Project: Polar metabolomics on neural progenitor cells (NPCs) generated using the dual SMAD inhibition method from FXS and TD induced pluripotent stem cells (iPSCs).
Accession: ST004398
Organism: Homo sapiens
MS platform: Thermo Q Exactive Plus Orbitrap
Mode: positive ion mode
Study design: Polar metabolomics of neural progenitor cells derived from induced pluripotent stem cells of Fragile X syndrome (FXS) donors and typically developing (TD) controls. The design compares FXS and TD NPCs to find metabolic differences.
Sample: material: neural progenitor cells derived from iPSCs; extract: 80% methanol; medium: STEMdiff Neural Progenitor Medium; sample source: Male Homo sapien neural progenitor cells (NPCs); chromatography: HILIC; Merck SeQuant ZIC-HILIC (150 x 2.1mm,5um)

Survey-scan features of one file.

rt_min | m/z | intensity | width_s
1.97 | 81.394 | 8.9e5 | 18
1.97 | 338.341 | 6.4e5 | 13
1.99 | 328.211 | 2.2e6 | 10
1.99 | 704.523 | 1.5e6 | 14
2.02 | 415.211 | 9.7e6 | 11
2.02 | 432.238 | 4.6e6 | 11
2.02 | 413.253 | 2.9e6 | 10
2.02 | 311.185 | 2.8e6 | 10
2.02 | 460.269 | 1.4e6 | 13
2.02 | 119.086 | 1.2e6 | 13
2.02 | 356.243 | 6.8e5 | 10
2.02 | 293.174 | 5.8e5 | 11
2.04 | 786.600 | 2.2e7 | 26
2.04 | 706.538 | 3.6e6 | 18
2.04 | 387.180 | 2.3e6 | 10
2.04 | 404.206 | 1.4e6 | 10
2.04 | 429.248 | 1.2e6 | 10
2.04 | 87.399 | 1.1e6 | 23
2.04 | 84.620 | 8.0e5 | 23
2.07 | 760.584 | 3.6e7 | 26
2.07 | 84.509 | 1.8e6 | 24
2.07 | 718.574 | 6.5e5 | 20
2.07 | 744.589 | 5.9e5 | 27
2.09 | 734.567 | 4.6e6 | 28
2.09 | 87.044 | 3.9e6 | 10
2.09 | 86.097 | 2.4e6 | 26
2.09 | 177.112 | 1.6e6 | 9
2.09 | 184.073 | 1.0e6 | 17
2.11 | 284.206 | 1.7e7 | 9
2.11 | 703.574 | 8.1e6 | 23
2.11 | 746.605 | 1.8e6 | 27
2.11 | 267.180 | 1.5e6 | 9
2.11 | 675.543 | 9.0e5 | 13
2.14 | 240.180 | 9.1e7 | 7
2.14 | 223.154 | 1.8e7 | 8
2.14 | 788.612 | 5.2e6 | 33
2.14 | 103.076 | 4.6e6 | 10
2.14 | 509.311 | 2.3e6 | 11
2.14 | 147.101 | 2.1e6 | 10
2.14 | 814.630 | 1.2e6 | 34
2.14 | 731.605 | 1.0e6 | 24
2.14 | 553.338 | 9.5e5 | 10
2.14 | 331.204 | 9.1e5 | 9
2.16 | 465.285 | 4.0e6 | 11
2.16 | 487.298 | 3.3e6 | 13
2.16 | 531.325 | 1.8e6 | 11
2.16 | 423.275 | 1.4e6 | 11
2.16 | 401.262 | 1.4e6 | 10
2.16 | 445.288 | 1.0e6 | 11
2.16 | 467.301 | 9.7e5 | 10
2.16 | 912.536 | 9.1e5 | 11
2.16 | 379.248 | 7.2e5 | 11
2.16 | 74.711 | 6.2e5 | 11
2.16 | 551.336 | 5.7e5 | 14
2.18 | 542.336 | 8.1e6 | 14
2.18 | 443.272 | 4.2e6 | 11
2.18 | 601.037 | 3.6e6 | 14
2.18 | 421.259 | 3.5e6 | 13
2.18 | 399.246 | 3.0e6 | 10
2.18 | 780.458 | 2.4e6 | 11
2.18 | 824.484 | 2.1e6 | 11
2.18 | 468.959 | 1.5e6 | 13
2.18 | 630.723 | 1.4e6 | 14
2.18 | 868.510 | 1.3e6 | 11
2.18 | 740.460 | 1.2e6 | 11
2.18 | 522.355 | 9.0e5 | 11
2.18 | 74.767 | 7.9e5 | 7
2.18 | 892.538 | 7.7e5 | 11
2.18 | 82.049 | 7.1e5 | 7
2.18 | 477.959 | 7.1e5 | 10
2.18 | 454.283 | 6.2e5 | 11
2.18 | 412.746 | 5.9e5 | 10
2.18 | 161.096 | 5.7e5 | 10
2.21 | 512.985 | 8.1e6 | 13
2.21 | 527.661 | 8.0e6 | 14
2.21 | 571.687 | 5.5e6 | 14
2.21 | 498.310 | 5.5e6 | 13
2.21 | 804.486 | 5.4e6 | 14
2.21 | 483.634 | 3.2e6 | 16
2.21 | 848.512 | 2.0e6 | 13
2.21 | 645.063 | 1.0e6 | 13
2.21 | 377.233 | 1.0e6 | 11
2.21 | 77.213 | 7.8e5 | 7
2.21 | 72.321 | 7.5e5 | 7
2.21 | 815.634 | 5.9e5 | 31
2.23 | 672.408 | 2.7e7 | 13
2.23 | 694.421 | 2.4e7 | 13
2.23 | 716.434 | 2.0e7 | 13
2.23 | 738.447 | 1.8e7 | 13
2.23 | 760.460 | 1.4e7 | 11
2.23 | 782.473 | 8.8e6 | 14
2.23 | 557.011 | 7.6e6 | 14
2.23 | 586.362 | 4.4e6 | 14
2.23 | 826.499 | 3.9e6 | 13
2.23 | 615.713 | 2.5e6 | 13
2.23 | 736.432 | 2.3e6 | 10
2.23 | 692.406 | 1.9e6 | 11
2.23 | 870.525 | 1.5e6 | 11
2.23 | 74.712 | 1.5e6 | 10
2.23 | 648.379 | 1.3e6 | 10
